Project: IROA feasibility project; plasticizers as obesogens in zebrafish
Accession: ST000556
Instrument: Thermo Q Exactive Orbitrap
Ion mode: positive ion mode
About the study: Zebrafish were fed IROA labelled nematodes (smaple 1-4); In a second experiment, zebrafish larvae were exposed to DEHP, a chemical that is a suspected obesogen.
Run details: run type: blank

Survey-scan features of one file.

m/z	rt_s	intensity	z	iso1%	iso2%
239.201	893	3.1e4	-	-	-
111.080	893	1.7e4	-	-	-
238.198	894	8.9e4	-	-	-
329.210	894	5.0e4	-	-	-
85.076	894	4.8e4	-	-	-
344.316	894	2.0e4	-	-	-
290.277	894	1.9e4	-	-	-
312.257	894	1.7e4	-	-	-
405.262	895	2.7e4	1	35	-
183.174	895	2.4e4	-	-	-
445.253	895	1.8e4	-	-	-
81.520	895	7.0e4	-	-	-
85.076	896	1.0e5	-	-	-
235.168	896	3.2e4	-	-	-
287.221	896	1.7e4	-	-	-
292.283	897	1.1e5	1	21	-
378.355	897	3.0e4	-	-	-
434.481	897	2.6e4	-	-	-
476.328	897	1.8e4	-	-	-
90.507	897	3.0e4	-	-	-
151.096	897	5.8e4	-	-	-
83.056	897	2.9e4	-	-	-
89.506	897	2.4e4	-	-	-
239.236	897	2.3e4	-	-	-
141.091	898	3.3e4	-	-	-
85.076	898	5.9e4	-	-	-
299.257	898	1.1e5	1	21	-
321.239	898	2.3e4	-	-	-
352.332	898	2.1e4	-	-	-
454.278	898	1.7e4	-	-	-
433.999	898	3.0e4	-	-	-
339.289	899	4.5e4	-	-	-
367.188	899	2.7e4	-	-	-
90.507	900	2.8e4	-	-	-
433.976	900	2.0e4	-	-	-
261.184	900	8.2e4	1	18	-
85.076	900	6.1e4	-	-	-
81.520	901	6.6e4	-	-	-
97.076	901	6.3e4	-	-	-
90.507	902	2.7e4	-	-	-
81.520	902	6.1e4	-	-	-
309.203	903	4.0e4	1	21	-
287.221	903	3.0e4	-	-	-
85.076	903	8.2e4	-	-	-
97.076	903	6.3e4	-	-	-
218.072	903	3.3e4	-	-	-
403.231	903	1.4e5	1	19	-
304.248	903	4.4e4	-	-	-
329.160	903	1.9e4	-	-	-
425.216	903	4.9e4	1	22	-
84.058	903	4.9e4	-	-	-
83.081	904	2.5e4	-	-	-
242.248	904	2.1e4	-	-	-
311.255	904	1.2e5	1	18	-
253.252	904	2.1e4	-	-	-
289.273	904	1.2e5	1	18	-
107.070	904	4.3e4	-	-	-
306.299	905	8.7e4	1	22	-
301.215	905	6.8e4	1	25	-
84.057	905	4.6e4	-	-	-
299.256	905	9.1e4	-	-	-
255.231	905	5.1e4	1	16	-
281.247	905	3.2e4	-	-	-
321.239	905	2.7e4	-	-	-
316.284	906	3.3e4	1	26	-
85.076	906	8.4e4	-	-	-
702.215	906	2.8e4	-	-	-
526.429	906	1.8e4	-	-	-
90.507	906	3.4e4	-	-	-
269.190	906	2.9e4	-	-	-
300.261	906	2.0e4	-	-	-
102.535	907	3.9e4	-	-	-
268.081	907	2.8e4	-	-	-
71.085	907	2.9e4	-	-	-
365.153	907	2.7e4	-	-	-
113.133	907	2.2e4	-	-	-
89.060	907	1.7e4	-	-	-
366.226	908	1.0e5	1	22	-
394.255	908	3.1e4	1	28	-
703.213	908	1.9e4	-	-	-
228.232	908	1.9e4	-	-	-
85.076	908	6.0e4	-	-	-
219.065	908	3.7e4	-	-	-
271.227	908	2.9e4	-	-	-
434.466	909	3.9e4	1	30	-
253.215	909	3.6e4	-	-	-
83.056	909	2.7e4	-	-	-
253.288	910	5.6e4	-	-	-
285.279	910	3.3e4	-	-	-
81.520	910	4.5e4	-	-	-
433.992	910	4.0e4	-	-	-
482.405	910	2.9e4	1	29	-
83.041	911	3.4e4	-	-	-
300.289	911	1.3e5	1	21	-
183.210	911	2.2e4	-	-	-
84.058	911	5.2e4	-	-	-
312.325	911	4.2e4	1	30	-
628.192	911	1.9e4	-	-	-
322.271	911	1.7e4	-	-	-
438.284	913	8.6e4	1	28	-
